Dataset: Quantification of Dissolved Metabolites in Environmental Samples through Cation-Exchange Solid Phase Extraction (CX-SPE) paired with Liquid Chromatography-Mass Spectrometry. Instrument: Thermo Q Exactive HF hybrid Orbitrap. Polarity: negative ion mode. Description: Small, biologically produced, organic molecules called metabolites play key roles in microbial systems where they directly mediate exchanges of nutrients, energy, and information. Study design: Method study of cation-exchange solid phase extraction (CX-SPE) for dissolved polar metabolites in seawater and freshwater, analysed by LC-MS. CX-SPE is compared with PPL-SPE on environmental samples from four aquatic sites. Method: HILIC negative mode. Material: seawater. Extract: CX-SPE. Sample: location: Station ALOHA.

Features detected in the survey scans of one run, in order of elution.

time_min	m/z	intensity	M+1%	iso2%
11.91	205.073	7.1e4	-	-
11.91	117.020	6.6e4	-	-
11.91	234.008	6.3e4	-	-
11.91	137.046	6.0e4	-	-
11.91	199.074	5.1e4	-	-
11.93	116.024	1.3e5	-	-
11.93	160.051	1.3e5	-	-
11.93	341.110	9.2e4	-	-
11.96	114.935	1.1e5	-	-
11.96	237.090	5.5e4	-	-
11.97	78.958	5.4e4	-	-
11.99	61.001	2.4e5	-	-
11.99	174.962	9.5e4	-	-
11.99	216.922	5.4e4	-	-
12.01	161.045	1.7e5	-	-
12.01	207.992	9.2e4	-	-
12.01	322.887	7.6e4	-	-
12.01	76.003	6.4e4	-	-
12.01	112.039	5.8e4	-	-
12.01	115.014	5.2e4	-	-
12.03	61.027	5.4e4	-	-
12.04	61.017	9.3e4	-	-
12.06	114.935	1.1e5	-	-
12.06	300.905	6.8e4	-	-
12.06	120.994	4.9e4	-	-
12.07	76.987	5.4e4	-	-
12.09	156.944	1.4e5	-	-
12.09	212.017	7.0e4	-	-
12.11	198.992	6.4e4	-	-
12.12	132.029	3.1e5	-	-
12.15	234.933	7.6e4	-	-
12.15	227.131	6.9e4	-	-
12.19	61.116	1.5e5	-	-
12.20	88.039	6.1e4	-	-
12.22	184.020	1.5e5	-	-
12.22	212.134	6.0e4	-	-
12.24	61.115	1.4e5	-	-
12.24	117.018	7.7e4	-	-
12.25	199.018	2.4e5	-	-
12.25	114.506	6.3e4	-	-
12.27	113.966	5.3e4	-	-
12.28	61.001	2.4e5	-	-
12.28	91.021	1.4e5	-	-
12.28	145.967	9.1e4	-	-
12.30	61.036	5.9e4	-	-
12.30	137.024	5.0e4	-	-
12.32	159.029	1.9e5	-	-
12.32	137.002	5.1e4	-	-
12.35	114.935	9.7e4	-	-
12.37	193.014	1.3e5	-	-
12.38	181.014	3.3e5	11	-
12.41	122.035	2.8e5	-	-
12.41	139.006	1.5e5	-	-
12.41	61.003	4.9e4	-	-
12.43	61.027	6.1e4	-	-
12.43	117.928	5.2e4	-	-
12.45	61.115	1.9e5	-	-
12.45	113.023	6.2e4	-	-
12.45	227.128	5.3e4	-	-
12.45	176.997	4.8e4	-	-
12.46	440.861	6.1e4	-	-
12.48	166.976	6.6e4	-	-
12.49	189.040	7.8e4	-	-
12.51	166.014	8.0e4	-	-
12.51	122.024	6.5e4	-	-
12.54	227.002	9.5e4	-	-
12.56	242.997	2.0e5	15	-
12.56	177.040	1.4e5	-	-
12.56	120.994	9.8e4	-	-
12.56	195.992	5.2e4	-	-
12.62	61.115	1.1e5	-	-
12.64	202.018	8.4e4	-	-
12.64	183.067	7.5e4	-	-
12.66	389.127	3.8e5	-	-
12.66	375.132	3.1e5	-	-
12.66	416.146	2.9e5	-	-
12.66	121.040	1.6e5	-	-
12.66	198.078	1.4e5	-	-
12.66	161.083	8.3e4	-	-
12.66	243.100	6.2e4	-	-
12.66	137.046	5.5e4	-	-
12.66	255.100	5.4e4	-	-
12.67	397.114	6.7e4	-	-
12.67	388.123	6.1e4	-	-
12.69	391.124	1.3e5	-	-
12.69	481.096	7.6e4	-	-
12.69	415.142	5.7e4	-	-
12.69	399.155	5.7e4	-	-
12.71	129.018	7.1e4	-	-
12.72	141.000	1.1e5	-	-
12.77	122.035	3.6e5	-	-
12.77	133.051	3.2e5	-	-
12.77	110.035	2.9e5	-	-
12.77	138.067	1.9e5	-	-
12.77	149.046	1.7e5	-	-
12.77	177.078	1.6e5	-	-
12.77	184.062	1.2e5	-	-
12.77	114.935	8.8e4	-	-
12.77	151.062	7.4e4	-	-
12.77	92.032	7.0e4	-	-
12.77	158.072	7.0e4	-	-
12.77	199.062	6.7e4	-	-
12.77	239.106	6.4e4	-	-
12.77	212.016	6.1e4	-	-
12.77	230.105	5.5e4	-	-
12.79	131.036	4.4e5	6	25
12.79	134.035	3.7e5	-	-
12.79	118.040	3.5e5	6	39
12.79	130.040	3.4e5	-	-
12.79	61.996	3.1e5	-	-
12.79	66.009	2.8e5	-	-
12.79	107.024	2.6e5	-	-
12.79	159.067	2.5e5	-	-
12.79	90.009	2.3e5	-	-
12.79	162.067	2.1e5	-	-
12.79	147.067	2.0e5	-	-
12.79	65.997	1.9e5	-	-
12.79	108.019	1.7e5	-	-
12.79	93.008	1.7e5	-	-
12.79	144.056	1.6e5	-	-
12.79	172.062	1.6e5	-	-
12.79	146.072	1.5e5	-	-
12.79	116.024	1.3e5	-	-
12.79	202.073	1.3e5	-	-
12.79	134.072	1.1e5	-	-
12.79	135.056	1.1e5	-	-
12.79	69.008	1.1e5	-	-
12.79	210.079	1.0e5	-	-
12.79	204.913	1.0e5	-	-
12.79	185.083	9.7e4	-	-
12.79	119.061	8.8e4	-	-
12.79	76.003	8.0e4	-	-
12.79	228.089	7.8e4	-	-
12.79	164.046	7.7e4	-	-
12.79	191.094	7.7e4	-	-
12.79	164.082	7.4e4	-	-
12.79	150.030	7.3e4	-	-
12.79	94.004	7.2e4	-	-
12.79	110.043	7.1e4	-	-
12.79	104.024	7.0e4	-	-
12.79	139.051	6.8e4	-	-
12.79	115.014	6.2e4	-	-
12.79	200.058	5.9e4	-	-
12.79	146.055	5.8e4	-	-
12.79	237.090	5.5e4	-	-
12.79	143.026	5.3e4	-	-
12.79	211.074	5.3e4	-	-
12.79	179.057	5.0e4	-	-
12.80	102.027	1.1e5	-	-
12.80	174.078	6.9e4	-	-
12.82	73.028	1.6e5	-	-
12.82	167.997	1.0e5	-	-
12.82	192.998	9.7e4	-	-
12.82	226.995	7.4e4	-	-
12.83	298.963	5.0e4	-	-
12.87	175.024	1.2e5	-	-
12.87	125.899	9.3e4	-	-
12.87	232.991	5.6e4	-	-
12.87	228.981	5.5e4	-	-
12.88	170.009	8.7e4	-	-
12.92	122.035	2.1e5	-	-
12.93	61.027	5.2e4	-	-
12.97	122.035	2.4e5	-	-
12.97	114.935	1.1e5	-	-
12.97	84.044	5.5e4	-	-
12.98	145.013	1.0e5	-	-
13.00	141.000	1.1e5	-	-
13.00	182.009	5.0e4	-	-
13.05	139.006	1.5e5	-	-
13.06	146.965	1.9e5	-	-
13.06	210.041	1.1e5	-	-
13.08	61.996	2.8e5	-	-
13.08	61.027	6.9e4	-	-
13.10	61.002	8.5e4	-	-
13.12	61.017	8.6e4	-	-
13.12	216.981	8.0e4	-	-
13.13	122.035	2.6e5	-	-
13.13	114.935	1.0e5	-	-
13.13	191.019	5.2e4	-	-
13.16	141.000	1.6e5	-	-
13.16	377.984	8.8e4	-	-
13.16	212.132	7.8e4	-	-
13.18	90.009	2.7e5	-	-
13.18	89.013	1.0e5	-	-
13.20	334.897	1.9e5	-	-
13.20	167.002	7.2e4	-	-
13.20	155.036	5.8e4	-	-
13.20	416.843	5.0e4	-	-
13.21	122.035	4.0e5	-	-
13.21	66.009	3.2e5	-	-
13.21	108.019	2.1e5	-	-
13.21	116.024	1.4e5	-	-
13.21	135.056	1.1e5	-	-
13.21	202.073	1.1e5	-	-
13.21	94.004	1.1e5	-	-
13.21	76.987	8.3e4	-	-
13.21	104.024	7.3e4	-	-
13.21	115.029	5.7e4	-	-
13.21	216.993	5.6e4	-	-
13.23	61.116	1.6e5	-	-
13.23	212.877	5.9e4	-	-
13.26	212.019	8.0e4	-	-
13.26	286.891	5.1e4	-	-
13.30	61.002	1.5e5	-	-
13.31	188.939	3.4e5	-	-
13.31	119.946	7.3e4	-	-
13.33	114.935	1.1e5	-	-
13.34	212.132	6.8e4	-	-
13.34	350.871	6.3e4	-	-
13.36	134.017	1.4e5	-	-
13.36	212.016	5.5e4	-	-
13.38	114.935	1.0e5	-	-
13.38	166.022	9.0e4	-	-
13.38	194.997	5.0e4	-	-
13.39	121.029	3.2e5	-	-
13.39	115.003	2.3e5	-	-
13.39	163.024	2.0e5	-	-
13.39	61.998	7.1e4	-	-
13.41	144.975	1.7e5	-	-
13.41	440.861	6.5e4	-	-
13.43	256.977	6.4e4	-	-
13.46	96.969	2.9e5	-	-
13.46	78.958	1.2e5	-	-
13.46	78.918	6.3e4	-	-
13.49	122.035	4.0e5	-	-
13.49	89.013	1.1e5	-	-
13.49	193.073	9.0e4	-	-
13.49	228.981	7.1e4	-	-
13.49	143.035	6.1e4	-	-
13.51	245.013	8.8e4	-	-
13.53	116.928	2.5e5	-	-
13.53	181.014	2.0e5	-	-
13.53	216.981	1.7e5	-	-
13.53	61.017	9.2e4	-	-
13.53	171.983	7.6e4	-	-
13.53	61.027	7.1e4	-	-
13.54	107.986	2.4e5	-	-
13.56	114.935	1.1e5	-	-
13.56	125.899	8.0e4	-	-
13.58	89.023	9.5e4	-	-
13.58	116.959	7.2e4	-	-
13.58	107.037	5.5e4	-	-
13.58	79.029	5.3e4	-	-
13.61	118.941	7.0e4	-	-
13.67	268.925	8.5e4	-	-
13.69	122.967	3.3e5	-	-
13.71	294.904	2.4e5	-	-
13.71	244.906	1.0e5	-	-
13.72	152.986	2.8e5	-	-
13.74	166.957	1.7e5	-	-
13.74	141.000	1.4e5	-	-
13.79	66.009	2.7e5	-	-
13.79	65.997	2.1e5	-	-
13.79	108.019	1.7e5	-	-
13.79	94.004	8.6e4	-	-
13.79	170.004	8.5e4	-	-
13.79	191.094	7.7e4	-	-
13.79	156.056	7.4e4	-	-
13.79	104.024	7.1e4	-	-
13.79	139.051	6.6e4	-	-
13.79	98.035	6.1e4	-	-
13.79	159.030	5.7e4	-	-
13.79	117.020	5.7e4	-	-
13.79	176.057	4.9e4	-	-
13.80	122.035	3.2e5	-	-
13.80	215.002	1.6e5	-	-
13.80	226.994	1.4e5	-	-
13.80	158.047	7.9e4	-	-
13.82	76.987	7.9e4	-	-
13.84	76.003	7.0e4	-	-
13.84	79.029	5.3e4	-	-
13.85	281.052	6.6e4	-	-
13.90	61.115	1.3e5	-	-
13.90	212.133	7.5e4	-	-
13.93	255.100	5.0e4	-	-
13.95	138.977	1.6e5	-	-
13.95	183.491	9.3e4	-	-
13.95	197.999	7.2e4	-	-
13.95	84.990	5.7e4	-	-
13.95	199.062	5.3e4	-	-
13.95	211.074	5.2e4	-	-
13.97	99.988	4.1e5	-	-
13.97	122.035	2.9e5	-	-
13.97	155.988	1.9e5	-	-
13.97	116.024	1.5e5	-	-
13.97	141.000	1.2e5	-	-
13.97	162.030	4.9e4	-	-
13.98	90.009	2.7e5	-	-
13.98	120.019	8.5e4	-	-
13.98	137.046	6.9e4	-	-
14.00	202.982	6.0e4	-	-
14.00	227.113	5.2e4	-	-
14.02	61.002	1.2e5	-	-
14.02	137.024	5.0e4	-	-
14.03	400.869	1.4e5	-	-
14.03	222.969	5.8e4	-	-
14.03	246.898	5.2e4	-	-
14.03	229.084	4.9e4	-	-
14.06	180.996	4.9e4	-	-
14.08	166.062	9.0e4	-	-
14.08	310.878	8.8e4	-	-
14.08	212.130	7.3e4	-	-
14.08	116.034	5.9e4	-	-
14.10	61.017	8.9e4	-	-
14.13	61.027	6.6e4	-	-
14.13	118.951	5.8e4	-	-
14.16	237.090	5.7e4	-	-
14.16	155.036	4.9e4	-	-
14.18	139.006	1.2e5	-	-
14.18	264.899	6.2e4	-	-
14.18	180.926	5.0e4	-	-
14.19	228.981	2.5e5	-	-
14.19	158.934	7.5e4	-	-
14.19	224.906	6.6e4	-	-
14.21	80.916	8.0e4	-	-
14.23	223.995	6.5e4	-	-
14.28	230.105	5.2e4	-	-
14.32	328.933	2.2e5	-	-
14.32	136.942	1.5e5	-	-
14.32	177.981	1.0e5	-	-
14.32	434.898	9.5e4	-	-
14.32	125.899	8.2e4	-	-
14.32	124.001	6.3e4	-	-
14.34	339.905	6.5e4	-	-
14.36	368.926	1.2e5	-	-
14.36	110.939	1.0e5	-	-
14.37	223.972	9.5e4	-	-
14.37	157.086	5.3e4	-	-
14.39	149.008	3.8e5	-	-
14.39	376.948	7.2e4	-	-
14.39	200.934	7.2e4	-	-
14.39	222.008	5.0e4	-	-
14.40	118.998	3.5e5	-	-
14.40	452.930	3.5e5	20	-
14.40	95.013	3.2e5	-	-
14.40	158.975	2.3e5	-	-
14.40	156.996	2.1e5	-	-
14.40	461.034	1.6e5	-	-
14.40	468.926	1.5e5	-	-
14.40	302.373	8.7e4	-	-
14.40	721.080	5.8e4	-	-
14.40	154.061	5.6e4	-	-
14.40	101.488	5.5e4	-	-
14.40	157.012	4.9e4	-	-
14.42	61.115	1.9e5	-	-
14.42	100.488	1.1e5	-	-
14.42	375.954	9.6e4	-	-
14.42	201.040	8.6e4	-	-
14.42	178.062	7.1e4	-	-
14.42	345.948	7.0e4	-	-
14.42	692.902	6.4e4	-	-
14.44	93.034	4.3e5	-	-
14.44	66.009	3.6e5	-	-
14.44	122.035	3.2e5	-	-
14.44	125.035	1.7e5	-	-
14.44	165.078	7.5e4	-	-
14.44	137.046	5.7e4	-	-
14.44	302.363	5.6e4	-	-
14.44	224.964	5.2e4	-	-
14.45	210.059	2.1e5	-	-
14.45	446.945	1.2e5	-	-
14.45	61.027	9.4e4	-	-
14.45	93.018	5.4e4	-	-
14.45	104.024	5.4e4	-	-
14.45	278.935	5.3e4	-	-
14.45	220.976	5.1e4	-	-
14.47	156.991	3.8e5	-	-
14.47	157.984	2.5e5	-	-
14.47	63.961	9.5e4	-	-
14.47	227.105	9.3e4	-	-
14.47	402.981	9.2e4	-	-
14.47	72.992	8.5e4	-	-
14.47	211.277	7.7e4	-	-
14.47	203.056	7.2e4	-	-
14.47	201.726	6.7e4	-	-
14.47	365.944	6.0e4	-	-
14.47	200.250	5.5e4	-	-
14.47	79.029	5.2e4	-	-
14.48	262.961	3.5e5	-	-
14.48	312.964	3.2e5	13	-
14.48	285.965	1.1e5	-	-
14.48	210.079	1.1e5	-	-
14.48	508.919	7.5e4	-	-
14.48	320.936	7.3e4	-	-
14.48	142.040	6.7e4	-	-
14.48	171.102	5.5e4	-	-
14.48	200.057	5.4e4	-	-
14.50	111.019	1.6e5	-	-
14.50	61.017	1.3e5	-	-
14.50	76.003	9.8e4	-	-
14.50	166.062	9.8e4	-	-
14.50	76.987	8.4e4	-	-
14.50	212.133	8.0e4	-	-
14.50	217.072	5.5e4	-	-
14.50	258.945	4.9e4	-	-
14.51	61.115	2.3e5	-	-
14.51	212.877	6.4e4	-	-
14.51	227.058	5.4e4	-	-
14.53	80.011	2.8e5	-	-
14.53	67.029	1.7e5	-	-
